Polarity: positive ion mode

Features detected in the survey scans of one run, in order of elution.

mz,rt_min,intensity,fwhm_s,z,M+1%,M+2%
568.246,11.79,1.8e1,7,-,-,-
489.159,11.79,1.5e1,3,-,-,-
433.240,11.80,3.9e1,13,-,-,-
115.968,11.80,2.4e1,10,-,-,-
156.988,11.80,1.0e1,5,-,-,-
114.975,11.80,8.1e0,5,-,-,-
253.058,11.81,1.1e1,9,-,-,-
141.961,11.81,4.4e1,18,-,-,-
128.958,11.82,2.3e1,10,-,-,-
117.959,11.82,7.1e0,4,-,-,-
100.510,11.83,4.3e1,19,-,-,-
113.014,11.83,1.8e1,4,-,-,-
542.437,11.83,1.6e1,4,-,-,-
156.994,11.83,1.2e1,5,-,-,-
100.017,11.83,1.1e1,3,-,-,-
158.006,11.84,1.4e1,3,-,-,-
280.234,11.84,1.1e1,5,-,-,-
650.221,11.84,8.1e0,3,-,-,-
140.958,11.84,7.1e0,3,-,-,-
113.969,11.85,4.0e1,10,-,-,-
184.991,11.85,2.8e1,9,-,-,-
507.272,11.85,2.6e1,5,-,-,-
577.383,11.85,1.5e1,3,-,-,-
572.440,11.86,3.3e1,4,-,-,-
143.962,11.86,2.7e1,14,-,-,-
586.450,11.86,1.2e1,5,-,-,-
112.521,11.87,1.7e1,5,-,-,-
145.955,11.87,1.4e1,5,-,-,-
528.421,11.88,5.3e1,8,-,-,-
597.300,11.88,2.6e1,9,-,-,-
542.430,11.88,2.3e1,4,-,-,-
471.246,11.88,1.9e1,4,-,-,-
496.349,11.89,5.3e1,4,-,-,-
529.416,11.89,2.7e1,5,-,-,-
498.404,11.90,3.9e1,5,-,-,-
485.399,11.90,3.2e1,4,-,-,-
322.305,11.90,2.5e1,5,-,-,-
241.892,11.90,2.1e1,12,-,-,-
291.258,11.91,3.9e1,5,-,-,-
441.365,11.92,3.2e1,6,-,-,-
115.969,11.92,1.8e1,4,-,-,-
616.472,11.92,1.6e1,3,-,-,-
117.959,11.92,1.2e1,3,-,-,-
460.339,11.92,1.0e1,5,-,-,-
467.362,11.93,3.0e1,5,-,-,-
111.523,11.93,2.8e1,4,-,-,-
128.955,11.93,2.6e1,28,-,-,-
511.379,11.93,1.9e1,5,-,-,-
313.245,11.94,5.0e1,5,-,-,-
572.451,11.94,3.0e1,8,-,-,-
411.366,11.94,2.1e1,3,-,-,-
423.342,11.95,5.4e1,16,-,-,-
468.393,11.95,3.4e1,13,-,-,-
322.300,11.95,1.7e1,6,-,-,-
493.147,11.95,7.1e0,5,-,-,-
402.301,11.96,4.6e1,10,-,-,-
499.419,11.96,1.5e1,5,-,-,-
137.968,11.96,8.1e0,8,-,-,-
528.412,11.97,5.0e1,3,-,-,-
397.336,11.97,2.1e1,7,-,-,-
241.888,11.97,2.2e1,6,-,-,-
542.437,11.97,1.9e1,8,-,-,-
186.967,11.98,2.6e1,4,-,-,-
367.331,11.98,1.8e1,8,-,-,-
482.413,11.98,1.1e1,5,-,-,-
144.983,11.98,9.3e0,5,-,-,-
415.316,12.00,5.2e1,8,-,-,-
459.339,12.00,2.3e1,3,-,-,-
113.017,12.01,2.3e1,15,-,-,-
158.007,12.01,1.8e1,3,-,-,-
394.360,12.01,1.7e1,3,-,-,-
292.264,12.01,8.1e0,4,-,-,-
433.241,12.02,3.2e1,10,-,-,-
467.367,12.02,2.4e1,11,-,-,-
651.234,12.02,6.4e0,4,-,-,-
358.274,12.02,2.3e1,9,-,-,-
436.295,12.02,2.0e1,10,-,-,-
327.257,12.02,1.6e1,6,-,-,-
130.966,12.03,1.6e1,4,-,-,-
143.962,12.04,3.3e1,7,-,-,-
381.341,12.04,2.3e1,7,-,-,-
165.987,12.04,1.5e1,7,-,-,-
100.014,12.04,1.2e1,7,-,-,-
291.261,12.05,3.4e1,12,-,-,-
411.366,12.05,1.9e1,6,-,-,-
182.965,12.05,1.9e1,5,-,-,-
140.998,12.05,1.5e1,5,-,-,-
512.412,12.05,9.0e0,4,-,-,-
489.348,12.07,4.1e1,5,-,-,-
371.278,12.07,3.1e1,7,-,-,-
533.372,12.07,2.1e1,3,-,-,-
576.416,12.07,1.6e1,4,-,-,-
262.149,12.07,1.3e1,12,-,-,-
595.266,12.07,9.1e0,5,-,-,-
572.444,12.08,2.3e1,8,-,-,-
486.166,12.08,8.1e0,3,-,-,-
158.003,12.08,7.1e0,4,-,-,-
113.966,12.08,3.2e1,4,-,-,-
313.245,12.08,3.0e1,4,-,-,-
393.332,12.08,2.4e1,3,-,-,-
305.281,12.08,1.4e1,5,-,-,-
184.988,12.09,3.6e1,12,-,-,-
322.302,12.09,1.9e1,5,-,-,-
115.966,12.09,1.9e1,6,-,-,-
130.971,12.09,1.6e1,5,-,-,-
456.312,12.09,1.5e1,9,-,-,-
137.964,12.09,9.2e0,3,-,-,-
459.342,12.11,3.3e1,8,-,-,-
143.966,12.12,2.6e1,4,-,-,-
586.459,12.12,8.1e0,7,-,-,-
596.262,12.12,8.1e0,4,-,-,-
109.522,12.12,6.9e0,5,-,-,-
261.239,12.13,1.2e1,3,-,-,-
511.388,12.13,1.0e1,5,-,-,-
528.419,12.13,4.5e1,11,-,-,-
444.328,12.13,7.1e0,6,-,-,-
455.304,12.14,4.4e1,5,-,-,-
394.348,12.14,2.5e1,3,-,-,-
597.309,12.14,2.0e1,8,-,-,-
112.516,12.14,1.8e1,8,-,-,-
111.985,12.14,9.3e0,6,-,-,-
518.332,12.15,1.1e1,5,-,-,-
396.343,12.16,4.7e1,7,-,-,-
512.418,12.16,1.5e1,5,-,-,-
223.990,12.16,1.3e1,4,-,-,-
579.297,12.17,4.3e1,3,-,-,-
533.371,12.17,1.4e1,4,-,-,-
438.369,12.17,1.0e1,4,-,-,-
468.393,12.18,3.4e1,4,-,-,-
165.986,12.18,1.0e1,5,-,-,-
576.411,12.18,9.1e0,10,-,-,-
371.283,12.19,3.8e1,8,-,-,-
142.993,12.19,1.2e1,10,-,-,-
111.982,12.19,9.7e0,5,-,-,-
411.362,12.19,1.9e1,5,-,-,-
367.325,12.19,1.6e1,3,-,-,-
580.317,12.19,1.5e1,5,-,-,-
144.982,12.19,1.0e1,3,-,-,-
489.158,12.19,8.0e0,4,-,-,-
184.993,12.20,3.4e1,8,-,-,-
349.302,12.20,2.8e1,4,-,-,-
100.015,12.20,1.0e1,6,-,-,-
112.959,12.20,8.9e0,3,-,-,-
243.886,12.21,1.3e1,6,-,-,-
184.987,12.22,2.7e1,4,-,-,-
141.962,12.23,3.9e1,9,-,-,-
130.967,12.23,2.0e1,4,-,-,-
130.973,12.24,1.8e1,6,-,-,-
394.347,12.24,1.7e1,3,-,-,-
101.009,12.24,1.0e1,3,-,-,-
137.966,12.24,8.1e0,3,-,-,-
182.974,12.24,3.2e1,5,-,-,-
415.307,12.26,3.2e1,5,-,-,-
101.074,12.26,1.2e1,13,-,-,-
512.436,12.26,9.1e0,3,-,-,-
115.969,12.27,2.6e1,19,-,-,-
327.256,12.27,2.0e1,7,-,-,-
140.954,12.27,9.6e0,8,-,-,-
156.994,12.27,8.2e0,5,-,-,-
140.996,12.28,2.6e1,7,-,-,-
410.351,12.28,1.9e1,4,-,-,-
415.226,12.28,1.7e1,3,-,-,-
158.006,12.28,1.0e1,9,-,-,-
158.964,12.29,4.6e1,14,-,-,-
580.300,12.29,1.5e1,4,-,-,-
100.015,12.29,1.1e1,6,-,-,-
340.365,12.30,1.8e1,6,-,-,-
223.995,12.30,1.1e1,3,-,-,-
297.148,12.30,9.1e0,5,-,-,-
498.354,12.30,3.6e1,5,-,-,-
433.236,12.31,2.0e1,12,-,-,-
488.357,12.31,1.0e1,9,-,-,-
138.975,12.31,1.0e1,4,-,-,-
459.343,12.32,1.5e1,5,-,-,-
117.959,12.32,1.3e1,4,-,-,-
112.520,12.33,2.3e1,9,-,-,-
276.633,12.33,8.1e0,7,-,-,-
579.299,12.34,3.5e1,7,-,-,-
113.019,12.34,1.8e1,11,-,-,-
137.972,12.34,1.1e1,6,-,-,-
100.009,12.35,1.1e1,5,-,-,-
110.020,12.35,3.9e1,58,-,-,-
517.379,12.35,8.1e0,5,-,-,-
143.965,12.36,3.1e1,6,-,-,-
154.972,12.36,1.7e1,6,-,-,-
243.885,12.36,1.7e1,6,-,-,-
503.376,12.36,7.1e0,4,-,-,-
102.129,12.37,7.1e0,6,-,-,-
335.265,12.38,2.3e1,4,-,-,-
556.453,12.39,1.7e1,7,-,-,-
125.964,12.40,1.0e1,4,-,-,-
114.019,12.40,7.1e0,6,-,-,-
113.967,12.41,4.3e1,11,-,-,-
113.017,12.41,2.1e1,8,-,-,-
380.339,12.41,8.0e0,2,-,-,-
154.993,12.41,1.4e1,3,-,-,-
412.217,12.41,1.1e1,6,-,-,-
130.008,12.41,7.1e0,5,-,-,-
145.960,12.42,1.2e1,7,-,-,-
184.988,12.43,4.2e1,3,-,-,-
117.961,12.43,1.4e1,5,-,-,-
556.441,12.44,2.2e1,5,-,-,-
703.418,12.45,7.1e0,4,-,-,-
433.246,12.46,1.8e1,4,-,-,-
243.893,12.46,1.6e1,10,-,-,-
101.070,12.46,1.5e1,9,-,-,-
125.965,12.46,1.2e1,8,-,-,-
512.425,12.48,2.9e1,4,-,-,-
137.968,12.48,1.2e1,4,-,-,-
557.450,12.48,1.2e1,5,-,-,-
111.984,12.48,1.0e1,8,-,-,-
429.324,12.50,1.9e1,4,-,-,-
335.256,12.50,1.8e1,5,-,-,-
142.961,12.50,7.1e0,6,-,-,-
149.029,12.51,2.8e1,10,-,-,-
223.999,12.52,1.1e1,5,-,-,-
139.993,12.52,5.0e1,4,-,-,-
108.966,12.52,8.1e0,5,-,-,-
102.126,12.54,8.1e0,5,-,-,-
158.967,12.55,5.0e1,14,-,-,-
113.965,12.55,3.6e1,7,-,-,-
556.438,12.55,2.2e1,5,-,-,-
156.990,12.55,1.3e1,4,-,-,-
165.988,12.56,1.5e1,10,-,-,-
149.024,12.57,2.5e1,8,-,-,-
158.002,12.57,1.3e1,4,-,-,-
154.964,12.57,1.2e1,3,-,-,-
182.975,12.57,3.1e1,9,-,-,-
124.957,12.57,6.4e0,4,-,-,-
335.267,12.58,2.3e1,4,-,-,-
513.430,12.59,1.4e1,4,-,-,-
496.400,12.60,1.2e1,5,-,-,-
100.015,12.60,1.1e1,9,-,-,-
143.964,12.61,3.9e1,22,-,-,-
301.139,12.61,1.1e1,4,-,-,-
242.884,12.61,8.1e0,4,-,-,-
526.431,12.62,8.1e0,7,-,-,-
158.964,12.63,4.3e1,12,-,-,-
114.015,12.63,7.1e0,8,-,-,-
340.363,12.64,2.5e1,5,-,-,-
223.988,12.64,1.8e1,10,-,-,-
117.961,12.64,1.4e1,4,-,-,-
429.324,12.66,4.7e1,8,-,-,-
138.984,12.66,8.1e0,4,-,-,-
451.363,12.67,1.8e1,5,-,-,-
115.966,12.68,2.8e1,10,-,-,-
241.892,12.68,2.3e1,3,-,-,-
101.508,12.68,9.1e0,4,-,-,-
195.989,12.68,9.1e0,7,-,-,-
812.462,12.69,7.1e0,3,-,-,-
340.366,12.70,2.4e1,7,-,-,-
223.999,12.70,1.2e1,4,-,-,-
184.990,12.71,4.9e1,22,-,-,-
141.001,12.71,2.3e1,7,-,-,-
491.280,12.71,2.2e1,10,-,-,-
101.069,12.71,1.2e1,6,-,-,-
125.974,12.71,9.1e0,6,-,-,-
338.288,12.72,4.1e1,8,-,-,-
101.076,12.72,1.3e1,9,-,-,-
566.211,12.72,7.1e0,3,-,-,-
182.972,12.73,2.6e1,8,-,-,-
439.378,12.73,7.1e0,5,-,-,-
183.973,12.73,7.1e0,5,-,-,-
424.369,12.74,2.3e1,8,-,-,-
165.992,12.74,2.0e1,7,-,-,-
438.395,12.74,1.7e1,4,-,-,-
394.368,12.74,1.3e1,4,-,-,-
473.162,12.74,1.1e1,5,-,-,-
113.018,12.74,2.3e1,17,-,-,-
407.343,12.75,3.0e1,8,-,-,-
140.997,12.75,2.7e1,5,-,-,-
556.453,12.75,1.7e1,4,1,47,-
112.518,12.76,2.6e1,16,-,-,-
102.127,12.76,6.5e0,4,-,-,-
385.302,12.77,3.6e1,4,-,-,-
100.012,12.77,1.5e1,10,-,-,-
167.995,12.77,8.1e0,3,-,-,-
452.379,12.78,1.4e1,5,-,-,-
101.509,12.78,1.1e1,6,-,-,-
386.298,12.78,8.1e0,5,-,-,-
451.374,12.79,1.6e1,4,-,-,-
114.022,12.79,6.7e0,8,-,-,-
363.322,12.80,2.4e1,4,-,-,-
335.261,12.82,1.1e1,4,-,-,-
184.988,12.83,4.7e1,7,-,-,-
430.323,12.83,1.9e1,7,-,-,-
142.992,12.83,1.3e1,5,-,-,-
338.283,12.84,3.6e1,3,-,-,-
452.388,12.84,1.4e1,3,-,-,-
241.887,12.85,3.3e1,9,-,-,-
140.997,12.85,2.4e1,2,-,-,-
424.376,12.85,2.2e1,6,-,-,-
163.988,12.85,8.1e0,6,-,-,-
509.288,12.85,3.6e1,5,-,-,-
473.356,12.85,3.1e1,5,-,-,-
491.279,12.85,1.9e1,14,-,-,-
451.367,12.85,1.5e1,4,-,-,-
100.510,12.87,4.9e1,55,-,-,-
565.224,12.87,1.7e1,4,-,-,-
245.878,12.87,8.1e0,4,-,-,-
110.020,12.88,3.6e1,28,-,-,-
113.966,12.88,3.1e1,22,-,-,-
468.395,12.88,2.8e1,7,-,-,-
512.428,12.89,1.9e1,3,-,-,-
408.367,12.89,1.7e1,5,-,-,-
452.400,12.89,1.5e1,5,-,-,-
113.015,12.90,2.6e1,8,-,-,-
385.298,12.91,4.3e1,11,1,24,-
141.984,12.91,4.2e1,9,-,-,-
125.967,12.91,1.2e1,10,-,-,-
143.962,12.92,4.2e1,11,-,-,-
101.071,12.92,1.4e1,4,-,-,-
101.508,12.92,1.1e1,4,-,-,-
113.018,12.93,2.7e1,24,-,-,-
154.969,12.93,1.5e1,4,-,-,-
363.314,12.95,2.5e1,9,-,-,-
102.129,12.95,8.1e0,4,-,-,-
100.965,12.95,7.1e0,3,-,-,-
464.230,12.95,7.1e0,4,-,-,-
141.964,12.96,4.1e1,3,-,-,-
100.015,12.96,1.4e1,8,-,-,-
223.992,12.96,2.0e1,8,-,-,-
424.369,12.96,1.2e1,6,-,-,-
114.016,12.96,1.1e1,7,-,-,-
430.323,12.96,1.0e1,3,-,-,-
408.364,12.97,2.2e1,5,-,-,-
145.956,12.99,2.3e1,19,-,-,-
394.360,12.99,1.6e1,4,-,-,-
157.999,12.99,1.0e1,4,-,-,-
178.997,13.00,1.0e1,4,-,-,-
385.302,13.01,3.2e1,5,-,-,-
565.206,13.01,1.3e1,4,-,-,-
659.366,13.01,1.2e1,5,-,-,-
545.394,13.02,2.2e1,4,-,-,-
812.497,13.02,1.8e1,8,-,-,-
101.069,13.02,1.1e1,3,-,-,-
313.919,13.02,1.1e1,5,-,-,-
126.973,13.02,8.4e0,6,-,-,-
452.390,13.02,7.8e0,3,-,-,-
711.471,13.03,2.3e1,10,-,-,-
711.485,13.04,2.9e1,7,-,-,-
457.230,13.04,1.7e1,4,-,-,-
137.969,13.04,1.4e1,4,-,-,-
813.470,13.04,7.1e0,3,-,-,-
143.963,13.05,4.4e1,7,-,-,-
186.966,13.05,3.7e1,6,-,-,-
100.960,13.05,6.2e0,3,-,-,-
491.183,13.06,2.6e1,4,-,-,-
363.312,13.06,1.6e1,6,-,-,-
634.467,13.06,9.1e0,5,-,-,-
551.354,13.06,7.1e0,4,-,-,-
264.250,13.06,7.1e0,5,-,-,-
182.968,13.06,3.3e1,7,-,-,-
263.243,13.06,2.6e1,6,-,-,-
139.989,13.07,4.9e1,3,-,-,-
549.419,13.07,1.6e1,12,-,-,-
156.985,13.07,1.5e1,5,-,-,-
154.973,13.08,1.7e1,6,-,-,-
489.165,13.08,1.3e1,4,-,-,-
101.512,13.08,1.0e1,6,-,-,-
101.013,13.08,8.1e0,5,-,-,-
531.404,13.09,4.5e1,12,-,-,-
165.988,13.09,1.8e1,8,-,-,-
565.217,13.09,9.7e0,5,-,-,-
438.399,13.09,7.1e0,5,-,-,-
186.981,13.10,3.0e1,2,-,-,-
113.965,13.11,2.2e1,8,-,-,-
144.987,13.11,1.2e1,3,-,-,-
138.977,13.11,7.1e0,4,-,-,-
263.238,13.12,2.7e1,5,-,-,-
140.951,13.12,1.3e1,6,-,-,-
101.075,13.12,1.2e1,8,-,-,-
712.473,13.12,8.1e0,4,-,-,-
873.541,13.13,1.9e1,8,-,-,-
457.245,13.15,2.1e1,7,-,-,-
117.964,13.15,1.3e1,6,-,-,-
141.989,13.17,3.0e1,6,-,-,-
125.977,13.17,1.1e1,3,-,-,-
531.396,13.18,3.0e1,5,-,-,-
491.167,13.18,2.9e1,5,-,-,-
269.968,13.18,1.0e1,4,-,-,-
158.966,13.19,3.3e1,13,-,-,-
435.266,13.19,3.1e1,5,-,-,-
339.288,13.19,1.4e1,4,-,-,-
313.902,13.19,8.1e0,3,-,-,-
241.886,13.20,1.7e1,8,-,-,-
184.988,13.21,5.2e1,14,-,-,-
137.969,13.21,1.3e1,3,-,-,-
543.184,13.21,1.1e1,5,-,-,-
141.001,13.23,3.2e1,5,-,-,-
540.196,13.23,3.2e1,5,-,-,-
145.961,13.23,1.3e1,5,-,-,-
488.212,13.23,9.1e0,5,-,-,-
182.966,13.23,3.6e1,7,-,-,-
110.021,13.23,2.6e1,19,-,-,-
713.203,13.23,1.3e1,5,-,-,-
137.964,13.23,9.1e0,5,-,-,-
102.130,13.23,6.6e0,7,-,-,-
918.525,13.24,2.6e1,8,-,-,-
291.614,13.25,3.1e1,12,-,-,-
